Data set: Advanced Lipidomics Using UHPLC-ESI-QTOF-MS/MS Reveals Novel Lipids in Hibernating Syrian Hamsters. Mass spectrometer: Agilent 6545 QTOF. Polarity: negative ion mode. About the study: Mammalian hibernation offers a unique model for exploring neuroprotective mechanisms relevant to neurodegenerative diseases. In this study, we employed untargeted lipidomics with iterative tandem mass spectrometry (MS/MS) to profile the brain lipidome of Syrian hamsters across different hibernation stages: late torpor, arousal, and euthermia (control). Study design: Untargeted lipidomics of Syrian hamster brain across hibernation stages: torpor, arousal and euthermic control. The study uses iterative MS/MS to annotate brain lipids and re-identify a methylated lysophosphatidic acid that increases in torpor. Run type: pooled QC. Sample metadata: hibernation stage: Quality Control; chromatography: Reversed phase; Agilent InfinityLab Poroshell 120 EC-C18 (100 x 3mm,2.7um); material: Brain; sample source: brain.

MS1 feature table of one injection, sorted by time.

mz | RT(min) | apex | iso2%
904.592 | 11.88 | 3.3e3 | 102
918.669 | 11.88 | 3.2e3 | -
439.378 | 11.88 | 2.9e3 | -
962.652 | 11.88 | 2.5e3 | -
905.636 | 11.88 | 2.3e3 | -
1044.653 | 11.88 | 1.8e3 | -
635.525 | 11.88 | 1.8e3 | -
340.329 | 11.88 | 1.7e3 | -
943.641 | 11.88 | 1.6e3 | -
696.614 | 11.88 | 1.6e3 | -
139.022 | 11.88 | 1.4e3 | -
223.081 | 11.88 | 1.3e3 | -
305.214 | 11.88 | 6.2e3 | -
1070.670 | 11.88 | 5.6e3 | 21
1000.584 | 11.88 | 5.2e3 | -
319.230 | 11.88 | 2.9e3 | -
415.306 | 11.88 | 2.3e3 | -
830.672 | 11.88 | 2.3e3 | -
839.555 | 11.88 | 2.2e3 | -
470.277 | 11.88 | 2.0e3 | -
1152.672 | 11.88 | 2.0e3 | -
812.535 | 11.88 | 1.9e3 | -
915.651 | 11.88 | 1.7e3 | -
849.753 | 11.88 | 1.5e3 | -
852.563 | 11.88 | 1.4e3 | -
383.173 | 11.88 | 1.1e3 | -
441.261 | 11.88 | 1.0e3 | -
850.675 | 11.89 | 6.2e3 | -
285.221 | 11.89 | 5.8e3 | -
417.321 | 11.89 | 5.6e3 | -
856.687 | 11.89 | 5.2e3 | -
675.541 | 11.89 | 4.7e3 | -
682.512 | 11.89 | 3.4e3 | -
856.606 | 11.89 | 3.3e3 | -
524.332 | 11.89 | 2.5e3 | -
691.552 | 11.89 | 2.5e3 | -
1082.587 | 11.89 | 2.1e3 | -
945.600 | 11.89 | 2.0e3 | -
663.529 | 11.89 | 1.8e3 | -
740.639 | 11.89 | 1.7e3 | -
803.643 | 11.89 | 1.4e3 | -
211.061 | 11.90 | 6.7e3 | -
848.806 | 11.90 | 5.6e3 | -
303.231 | 11.90 | 5.4e3 | -
523.330 | 11.90 | 4.5e3 | -
676.599 | 11.90 | 4.0e3 | -
752.550 | 11.90 | 4.0e3 | -
899.771 | 11.90 | 3.6e3 | -
927.801 | 11.90 | 3.3e3 | -
689.540 | 11.90 | 3.1e3 | -
724.518 | 11.90 | 3.0e3 | -
437.289 | 11.90 | 2.8e3 | -
638.573 | 11.90 | 2.7e3 | -
843.596 | 11.90 | 2.2e3 | -
697.543 | 11.90 | 1.7e3 | -
199.169 | 11.90 | 1.2e3 | -
648.286 | 11.90 | 1.2e3 | -
533.386 | 11.90 | 1.1e3 | -
1026.602 | 11.90 | 1.1e3 | -
253.216 | 11.90 | 1.1e3 | -
671.385 | 11.90 | 1.1e3 | -
483.317 | 11.90 | 1.1e3 | -
865.577 | 11.90 | 1.0e3 | -
636.528 | 11.90 | 9.8e2 | -
618.582 | 11.91 | 5.7e3 | -
732.576 | 11.91 | 5.5e3 | -
419.301 | 11.91 | 5.3e3 | -
422.299 | 11.91 | 4.6e3 | -
636.592 | 11.91 | 3.8e3 | -
519.370 | 11.91 | 2.0e3 | -
593.408 | 11.91 | 1.8e3 | -
121.029 | 11.91 | 9.7e2 | -
1618.340 | 11.92 | 6.4e3 | 63
1054.675 | 11.92 | 5.8e3 | -
1564.248 | 11.92 | 4.5e3 | 60
1086.857 | 11.92 | 2.5e3 | -
1120.843 | 11.92 | 2.4e3 | -
1591.267 | 11.92 | 2.3e3 | -
1134.857 | 11.92 | 1.9e3 | -
1136.679 | 11.92 | 1.7e3 | -
1148.874 | 11.92 | 1.5e3 | -
1114.889 | 11.92 | 1.4e3 | -
418.324 | 11.92 | 1.4e3 | -
1092.937 | 11.93 | 6.0e3 | 31
892.693 | 11.93 | 4.8e3 | 52
1064.906 | 11.93 | 4.7e3 | 34
972.672 | 11.93 | 4.4e3 | 27
896.644 | 11.93 | 2.9e3 | -
890.592 | 11.93 | 2.6e3 | -
1100.873 | 11.93 | 2.3e3 | -
769.621 | 11.93 | 2.3e3 | -
792.590 | 11.93 | 2.3e3 | -
1114.695 | 11.93 | 2.0e3 | -
929.648 | 11.93 | 1.8e3 | -
1006.677 | 11.93 | 1.6e3 | -
809.585 | 11.93 | 1.4e3 | -
171.138 | 11.93 | 1.1e3 | -
1117.699 | 11.93 | 3.7e3 | -
661.539 | 11.93 | 3.1e3 | -
927.675 | 11.93 | 2.9e3 | -
625.563 | 11.93 | 1.7e3 | -
711.436 | 11.93 | 1.4e3 | -
447.270 | 11.93 | 1.1e3 | -
339.325 | 11.94 | 5.6e3 | -
600.346 | 11.94 | 1.4e3 | -
294.179 | 11.94 | 1.0e3 | -
553.498 | 11.95 | 5.1e3 | -
695.629 | 11.95 | 4.0e3 | -
830.588 | 11.95 | 3.6e3 | -
930.641 | 11.95 | 3.2e3 | -
902.853 | 11.95 | 1.2e3 | -
752.612 | 11.95 | 1.1e3 | -
789.626 | 11.95 | 9.8e2 | -
682.579 | 11.96 | 6.4e3 | -
1050.703 | 11.96 | 6.1e3 | -
854.588 | 11.96 | 4.8e3 | -
710.629 | 11.96 | 4.7e3 | -
964.667 | 11.96 | 3.8e3 | -
1046.670 | 11.96 | 3.6e3 | -
990.682 | 11.96 | 3.3e3 | -
1000.736 | 11.96 | 3.2e3 | -
1072.684 | 11.96 | 3.2e3 | -
684.611 | 11.96 | 2.4e3 | -
959.635 | 11.96 | 2.2e3 | -
1084.931 | 11.96 | 2.2e3 | -
1110.947 | 11.96 | 2.1e3 | -
699.576 | 11.96 | 2.0e3 | -
900.838 | 11.96 | 2.0e3 | -
613.361 | 11.96 | 1.8e3 | -
1082.916 | 11.96 | 1.6e3 | -
958.718 | 11.96 | 1.6e3 | -
936.591 | 11.96 | 1.6e3 | -
1078.851 | 11.96 | 1.6e3 | -
960.642 | 11.97 | 4.9e3 | 24
932.611 | 11.97 | 4.0e3 | 35
986.659 | 11.97 | 3.9e3 | -
893.680 | 11.97 | 2.6e3 | -
667.515 | 11.97 | 2.3e3 | -
928.869 | 11.97 | 1.9e3 | -
776.551 | 11.97 | 1.9e3 | -
279.231 | 11.97 | 1.8e3 | -
1056.902 | 11.97 | 1.7e3 | -
1582.259 | 11.97 | 1.5e3 | -
984.675 | 11.97 | 1.4e3 | -
729.631 | 11.97 | 1.3e3 | -
1026.752 | 11.98 | 6.6e3 | -
880.603 | 11.98 | 6.4e3 | 17
981.704 | 11.98 | 4.5e3 | -
453.393 | 11.98 | 3.5e3 | -
920.680 | 11.98 | 3.1e3 | -
824.580 | 11.98 | 2.9e3 | -
857.607 | 11.98 | 2.7e3 | -
962.607 | 11.98 | 2.1e3 | -
1104.869 | 11.98 | 2.0e3 | 60
931.644 | 11.98 | 2.0e3 | -
673.541 | 11.98 | 1.9e3 | -
1118.883 | 11.98 | 1.8e3 | -
1034.756 | 11.98 | 1.5e3 | -
1138.853 | 11.98 | 1.5e3 | -
1092.866 | 11.98 | 1.3e3 | -
805.595 | 11.98 | 5.5e3 | -
976.668 | 11.98 | 4.5e3 | -
972.647 | 11.98 | 4.4e3 | -
1052.767 | 11.98 | 4.4e3 | -
1058.672 | 11.98 | 4.1e3 | -
944.610 | 11.98 | 3.9e3 | 38
1038.663 | 11.98 | 3.8e3 | 34
883.610 | 11.98 | 3.0e3 | -
605.477 | 11.98 | 2.4e3 | -
1096.932 | 11.98 | 2.0e3 | -
493.338 | 11.98 | 1.8e3 | -
1062.704 | 11.98 | 1.8e3 | -
911.652 | 11.98 | 1.7e3 | -
1120.663 | 11.98 | 1.6e3 | -
906.596 | 11.98 | 1.4e3 | -
998.656 | 11.98 | 1.4e3 | -
433.317 | 11.98 | 1.2e3 | -
468.413 | 11.98 | 1.1e3 | -
524.367 | 11.98 | 1.1e3 | -
765.624 | 11.99 | 4.6e3 | -
852.691 | 11.99 | 4.2e3 | -
982.674 | 11.99 | 3.3e3 | -
1140.674 | 11.99 | 1.9e3 | -
641.535 | 11.99 | 1.7e3 | -
696.550 | 11.99 | 1.6e3 | -
1012.647 | 11.99 | 1.3e3 | -
823.605 | 11.99 | 1.2e3 | -
353.341 | 12.00 | 4.6e3 | -
855.655 | 12.00 | 4.2e3 | -
912.703 | 12.00 | 1.8e3 | -
185.154 | 12.00 | 1.7e3 | -
858.616 | 12.00 | 1.5e3 | -
583.390 | 12.00 | 1.3e3 | -
668.518 | 12.00 | 1.3e3 | -
712.438 | 12.00 | 1.0e3 | -
824.614 | 12.01 | 3.9e3 | -
475.405 | 12.01 | 3.5e3 | -
970.615 | 12.01 | 3.3e3 | -
681.529 | 12.01 | 3.2e3 | -
495.441 | 12.01 | 2.5e3 | -
